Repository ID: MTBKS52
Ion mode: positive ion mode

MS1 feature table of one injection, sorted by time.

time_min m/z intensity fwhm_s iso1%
16.30 696.654 2.7e1 4 -
16.30 217.111 1.9e1 4 -
16.30 170.104 1.7e1 10 -
16.31 595.592 3.5e1 8 -
16.31 522.508 3.4e1 5 -
16.31 600.549 2.7e1 8 -
16.31 511.523 1.6e1 3 -
16.31 509.486 1.6e1 5 -
16.32 568.586 5.1e1 6 -
16.32 588.561 3.7e1 6 -
16.32 548.523 3.0e1 6 -
16.32 539.535 2.2e1 4 -
16.32 546.515 1.9e1 4 -
16.32 339.353 1.6e1 4 -
16.33 632.620 4.4e1 3 -
16.33 548.535 3.5e1 7 -
16.33 660.650 3.4e1 7 -
16.33 642.608 3.4e1 8 -
16.33 678.694 2.7e1 9 -
16.33 147.944 9.1e0 8 -
16.33 143.000 8.1e0 4 -
16.34 618.593 3.9e1 4 -
16.34 658.639 3.3e1 5 -
16.34 143.969 3.3e1 16 -
16.34 654.628 2.7e1 4 -
16.34 643.601 2.3e1 6 -
16.34 546.503 1.9e1 7 -
16.34 480.462 1.6e1 3 -
16.34 241.897 1.2e1 4 -
16.35 139.992 3.6e1 8 -
16.35 149.934 8.1e0 5 -
16.35 146.986 4.0e1 23 -
16.35 556.598 2.1e1 7 -
16.36 624.640 4.0e1 6 -
16.36 638.668 3.3e1 5 -
16.36 591.564 3.3e1 9 -
16.36 536.522 3.1e1 6 -
16.36 688.690 3.1e1 4 -
16.36 498.501 2.3e1 5 -
16.36 661.653 2.2e1 5 -
16.36 671.618 1.6e1 6 -
16.36 529.447 1.3e1 4 -
16.37 184.990 3.0e1 13 -
16.37 273.178 2.7e1 8 -
16.37 310.321 1.1e1 3 -
16.37 284.917 1.1e1 4 -
16.38 622.635 5.3e1 12 -
16.38 605.584 3.2e1 7 -
16.38 624.217 2.4e1 4 -
16.38 527.426 8.1e0 6 -
16.39 576.558 5.1e1 21 -
16.39 636.648 4.8e1 14 -
16.39 182.974 3.0e1 4 -
16.39 623.627 2.9e1 8 -
16.39 141.969 2.2e1 5 -
16.39 659.617 2.0e1 4 -
16.39 832.638 1.3e1 4 -
16.39 492.454 1.0e1 6 -
16.40 632.621 4.1e1 5 -
16.40 646.640 3.6e1 8 -
16.40 660.665 3.3e1 7 -
16.40 630.609 3.3e1 7 -
16.40 635.625 2.7e1 5 -
16.40 525.528 2.6e1 6 -
16.40 542.554 2.4e1 6 -
16.40 613.209 2.3e1 4 -
16.40 549.512 2.1e1 5 -
16.40 509.501 1.5e1 7 -
16.40 561.540 1.4e1 4 -
16.40 568.579 4.4e1 11 -
16.40 721.383 3.6e1 3 -
16.40 587.522 1.9e1 4 -
16.40 438.386 1.2e1 5 -
16.40 113.018 9.0e0 3 -
16.41 522.511 3.1e1 2 -
16.41 149.032 1.5e1 5 -
16.42 554.568 3.9e1 6 -
16.42 560.532 2.7e1 8 -
16.42 601.554 2.6e1 9 -
16.42 140.999 2.0e1 6 -
16.42 142.997 1.1e1 5 -
16.43 616.583 3.5e1 4 -
16.43 563.545 2.9e1 6 -
16.43 551.541 2.9e1 6 -
16.43 638.240 2.6e1 6 -
16.43 535.511 2.1e1 6 -
16.43 171.155 1.4e1 16 -
16.44 552.553 4.2e1 7 -
16.44 602.569 3.4e1 6 -
16.44 534.506 2.7e1 5 -
16.44 182.193 2.6e1 7 -
16.45 550.542 4.7e1 4 -
16.45 510.509 3.3e1 8 -
16.45 561.521 2.2e1 7 -
16.45 243.894 2.2e1 6 -
16.45 625.221 1.4e1 5 -
16.46 589.561 2.4e1 5 -
16.46 704.700 2.2e1 4 -
16.46 523.510 2.0e1 5 -
16.46 543.462 9.1e0 4 -
16.46 608.615 4.8e1 6 -
16.46 590.567 4.7e1 8 -
16.46 586.560 2.0e1 3 -
16.46 927.244 1.4e1 7 -
16.46 393.287 1.2e1 5 -
16.47 689.664 1.7e1 6 -
16.47 712.683 1.2e1 7 -
16.48 540.546 4.0e1 6 -
16.48 708.729 2.4e1 4 -
16.48 670.627 2.1e1 6 -
16.48 545.476 1.7e1 6 -
16.49 618.595 4.6e1 8 -
16.49 146.986 4.4e1 11 -
16.49 588.551 3.0e1 6 -
16.49 659.622 2.2e1 3 -
16.49 259.159 1.1e1 4 -
16.49 129.997 8.9e0 7 -
16.49 928.282 8.1e0 6 -
16.50 624.642 3.3e1 4 -
16.50 595.607 3.2e1 4 -
16.50 136.026 2.2e1 5 -
16.50 653.569 1.2e1 4 -
16.51 564.552 4.9e1 7 -
16.51 338.347 4.7e1 5 -
16.51 664.673 3.5e1 3 -
16.51 633.615 3.0e1 4 -
16.51 616.591 3.0e1 6 -
16.51 710.678 1.9e1 5 -
16.51 546.512 1.8e1 5 -
16.51 673.650 1.1e1 6 -
16.52 580.591 5.3e1 3 -
16.52 548.528 2.7e1 7 -
16.52 139.993 2.5e1 3 -
16.52 534.514 2.1e1 3 -
16.52 720.698 2.0e1 3 -
16.52 100.515 1.9e1 4 -
16.52 698.686 1.7e1 5 -
16.52 452.422 1.0e1 4 -
16.53 550.543 4.5e1 6 -
16.53 609.612 3.8e1 4 -
16.53 623.631 3.2e1 10 -
16.53 565.566 2.8e1 10 -
16.53 112.021 2.8e1 9 -
16.53 704.692 2.2e1 5 -
16.53 706.692 1.9e1 4 -
16.53 105.959 1.6e1 7 -
16.53 542.568 1.1e1 4 -
16.54 592.582 4.9e1 9 -
16.54 525.528 2.1e1 8 -
16.54 491.455 2.1e1 4 -
16.54 708.713 2.0e1 6 -
16.54 527.537 1.4e1 6 -
16.55 566.574 5.3e1 6 -
16.55 620.613 5.1e1 5 -
16.55 562.538 3.5e1 11 -
16.55 593.586 3.0e1 5 -
16.55 589.566 2.8e1 3 -
16.55 553.562 2.3e1 8 -
16.55 528.544 1.5e1 2 -
16.55 667.580 1.1e1 4 -
16.56 540.560 3.7e1 10 -
16.56 658.629 3.4e1 8 -
16.56 273.179 3.4e1 6 -
16.56 535.504 1.9e1 5 -
16.56 521.486 1.8e1 7 -
16.56 141.000 1.1e1 8 -
16.57 568.594 4.4e1 5 -
16.57 702.690 2.0e1 5 -
16.57 331.211 9.1e0 4 -
16.57 596.618 4.2e1 5 -
16.57 574.540 3.4e1 20 -
16.57 567.579 3.0e1 5 -
16.57 508.497 2.3e1 8 -
16.57 612.545 1.4e1 3 -
16.58 564.558 4.6e1 28 -
16.58 740.739 1.4e1 3 -
16.59 622.645 4.4e1 3 -
16.59 642.608 3.1e1 7 -
16.59 588.569 2.7e1 3 -
16.60 617.583 2.9e1 5 -
16.60 508.491 2.2e1 8 -
16.60 687.658 1.7e1 4 -
16.60 521.493 1.6e1 3 -
16.60 556.600 1.5e1 4 -
16.60 712.680 1.3e1 4 -
16.60 500.536 9.1e0 4 -
16.61 102.132 4.5e1 19 -
16.61 510.502 2.3e1 3 -
16.61 139.990 2.1e1 4 -
16.61 229.151 1.3e1 7 -
16.61 485.382 1.1e1 4 -
16.62 566.566 4.4e1 5 -
16.62 573.508 2.4e1 4 -
16.62 539.536 2.1e1 11 -
16.62 583.602 1.6e1 2 -
16.62 555.577 1.1e1 3 -
16.62 552.557 4.2e1 6 -
16.62 550.535 3.7e1 9 -
16.62 646.633 3.4e1 3 -
16.62 633.620 2.9e1 3 -
16.62 586.540 1.9e1 6 -
16.63 608.617 4.8e1 7 -
16.63 610.617 3.6e1 5 -
16.63 536.523 3.2e1 14 -
16.63 495.479 1.1e1 4 -
16.64 604.580 4.0e1 3 -
16.64 561.520 3.0e1 4 -
16.64 124.089 1.4e1 3 -
16.64 282.234 8.3e0 3 -
16.65 167.039 5.8e1 4 -
16.65 436.358 5.1e1 4 -
16.65 415.284 4.5e1 4 -
16.65 616.584 2.9e1 4 -
16.65 546.520 1.6e1 6 -
16.65 661.664 1.5e1 6 -
16.65 150.035 1.4e1 4 -
16.66 580.595 5.5e1 4 -
16.66 632.619 4.4e1 9 -
16.66 568.590 3.6e1 6 -
16.66 182.194 3.4e1 6 -
16.66 577.551 3.3e1 7 -
16.66 586.540 1.9e1 6 -
16.66 184.993 1.8e1 6 -
16.66 149.936 1.0e1 8 -
16.67 594.609 5.0e1 12 -
16.67 663.672 2.2e1 3 -
16.67 484.488 1.5e1 3 -
16.67 527.435 8.8e0 5 -
16.68 538.537 4.5e1 7 -
16.68 783.584 4.2e1 3 -
16.68 607.594 3.9e1 6 -
16.68 103.962 2.6e1 20 -
16.68 615.560 1.9e1 4 -
16.68 129.996 1.3e1 10 -
16.68 671.639 1.2e1 7 -
16.68 171.160 1.1e1 4 -
16.68 690.690 2.6e1 5 -
16.68 416.383 1.3e1 3 -
16.69 146.989 3.9e1 24 -
16.69 581.583 3.5e1 7 -
16.69 704.704 2.8e1 6 -
16.69 571.478 2.2e1 4 -
16.69 583.611 1.9e1 5 -
16.69 143.970 1.3e1 3 -
16.70 582.584 4.2e1 4 -
16.70 554.567 3.3e1 4 -
16.70 526.530 2.9e1 5 -
16.70 579.554 2.4e1 5 -
16.70 657.613 2.0e1 4 -
16.70 599.533 1.5e1 4 -
16.71 591.566 2.9e1 11 -
16.71 112.023 1.6e1 5 -
16.71 494.471 1.3e1 4 -
16.72 609.616 3.1e1 7 -
16.72 549.514 1.6e1 4 -
16.73 574.530 2.7e1 8 -
16.73 522.511 2.6e1 9 -
16.73 621.617 3.3e1 7 -
16.73 688.667 3.1e1 10 -
16.73 647.622 3.0e1 9 -
16.73 551.527 1.8e1 7 -
16.73 399.325 1.4e1 4 -
16.73 226.961 1.2e1 3 -
16.74 592.589 5.4e1 13 -
16.74 608.606 5.3e1 5 -
16.74 622.628 4.6e1 9 -
16.74 652.665 3.0e1 6 -
16.74 406.337 2.4e1 4 -
16.74 561.516 2.1e1 5 -
16.74 265.964 1.1e1 4 -
16.75 580.588 4.7e1 5 -
16.75 576.549 4.6e1 7 -
16.75 662.664 3.8e1 8 -
16.75 111.024 3.7e1 4 -
16.75 273.175 3.5e1 17 -
16.75 526.540 2.8e1 7 -
16.75 563.539 2.3e1 3 -
16.75 691.678 2.0e1 4 -
16.75 700.672 1.6e1 5 -
16.75 470.461 8.7e0 5 -
16.76 604.591 3.9e1 10 -
16.76 146.984 3.4e1 9 -
16.76 610.627 3.3e1 3 -
16.76 583.597 2.7e1 2 -
16.76 184.991 1.1e1 7 -
16.77 512.531 2.1e1 7 -
16.77 102.090 2.0e1 3 -
16.77 259.163 1.7e1 5 -
16.77 497.495 1.5e1 4 -
16.77 685.665 1.4e1 4 -
16.78 594.602 5.2e1 6 -
16.78 602.562 3.7e1 9 -
16.78 630.605 3.5e1 3 -
16.78 520.485 2.1e1 7 -
16.78 129.995 1.4e1 3 -
16.78 229.148 1.3e1 3 -
16.79 674.667 3.2e1 8 -
16.79 609.621 3.1e1 3 -
16.79 524.531 2.8e1 4 -
16.79 586.539 2.1e1 9 -
16.79 567.582 2.0e1 4 -
16.79 728.674 1.6e1 6 -
16.79 622.633 5.1e1 3 -
16.79 646.627 3.7e1 5 -
16.79 538.545 3.5e1 3 -
16.79 658.637 2.6e1 7 -
16.79 664.681 2.4e1 4 -
16.79 541.132 1.7e1 4 -
16.80 634.637 4.8e1 6 -
16.80 638.654 4.1e1 4 -
16.80 546.506 2.1e1 3 -
16.80 744.747 1.5e1 4 -
16.81 636.650 4.9e1 8 -
16.81 229.154 1.7e1 5 -
16.82 620.630 4.5e1 4 -
16.82 623.628 3.4e1 5 -
16.82 574.548 2.6e1 8 -
16.82 534.502 2.4e1 4 -
16.82 575.414 1.2e1 4 -
16.83 618.610 4.7e1 3 -
16.83 111.022 3.0e1 5 -
16.83 635.631 2.8e1 5 -
16.83 496.493 2.1e1 7 -
16.83 158.964 1.1e1 4 -
16.83 754.708 1.0e1 6 -
16.84 591.577 3.4e1 5 -
16.84 510.503 2.2e1 9 -
16.84 639.685 1.7e1 7 -
16.84 339.344 1.1e1 6 -
16.84 147.938 8.1e0 6 -
16.84 632.617 4.3e1 4 -
16.84 552.554 4.0e1 7 -
16.84 616.579 3.5e1 5 -
16.84 656.625 2.3e1 5 -
16.84 498.514 1.5e1 6 -
16.84 726.675 1.3e1 6 -
16.85 590.563 3.6e1 12 -
16.85 671.623 1.7e1 10 -
16.85 399.324 1.3e1 5 -
16.85 480.459 1.1e1 6 -
16.86 620.613 4.8e1 12 -
16.86 576.559 3.9e1 9 -
16.86 648.647 3.8e1 4 -
16.86 605.589 3.2e1 10 -
16.86 581.593 2.8e1 5 -
16.86 540.548 2.8e1 4 -
16.86 565.557 2.7e1 7 -
16.86 508.486 1.8e1 4 -
16.87 582.603 4.1e1 3 -
16.87 660.648 3.6e1 8 -
16.87 550.535 3.4e1 6 -
16.87 536.533 2.8e1 5 -
16.87 551.535 2.2e1 5 -
16.87 570.598 2.1e1 5 -
16.87 678.714 2.0e1 4 -
16.87 589.554 1.9e1 5 -
16.87 744.690 1.4e1 3 -
16.87 173.087 9.8e0 4 -
16.88 633.607 3.2e1 5 -
16.88 714.656 2.1e1 5 -
16.88 158.968 1.3e1 5 -
16.88 514.535 1.1e1 3 -
16.88 112.021 1.0e1 7 -
16.89 594.598 5.7e1 10 55
16.89 580.580 5.2e1 11 -
16.89 650.666 3.9e1 6 -
16.89 538.535 3.3e1 7 -
16.89 392.299 2.0e1 5 -
16.89 170.099 1.4e1 12 -
16.89 758.701 1.1e1 4 -
16.90 606.609 5.7e1 5 -
16.90 646.635 4.3e1 7 -
16.90 616.593 3.1e1 5 -
16.90 577.556 2.6e1 4 -
16.90 663.657 2.2e1 9 -
16.90 542.577 2.1e1 6 -
16.90 625.649 2.1e1 5 -
16.90 700.678 1.9e1 8 -
16.90 217.115 1.8e1 6 -
16.90 555.581 1.5e1 4 -
16.90 359.248 1.2e1 3 -
16.90 618.598 4.5e1 8 -
16.90 393.306 3.3e1 3 -
16.90 548.529 3.2e1 15 -
16.90 684.643 1.8e1 6 -
16.90 641.567 1.1e1 2 -
16.90 484.496 1.1e1 3 -
16.91 619.599 3.1e1 7 -
16.92 550.548 3.9e1 4 -
16.92 615.571 2.7e1 2 -
16.92 656.639 2.1e1 4 -
16.93 578.573 4.7e1 9 -
16.93 596.617 3.9e1 11 -
16.93 660.642 3.1e1 4 -
16.93 551.543 2.7e1 3 -
16.93 642.597 2.4e1 9 -
16.93 659.629 2.2e1 8 -
16.93 479.442 9.1e0 4 -
16.93 468.468 9.1e0 4 -
16.94 605.600 3.4e1 5 -
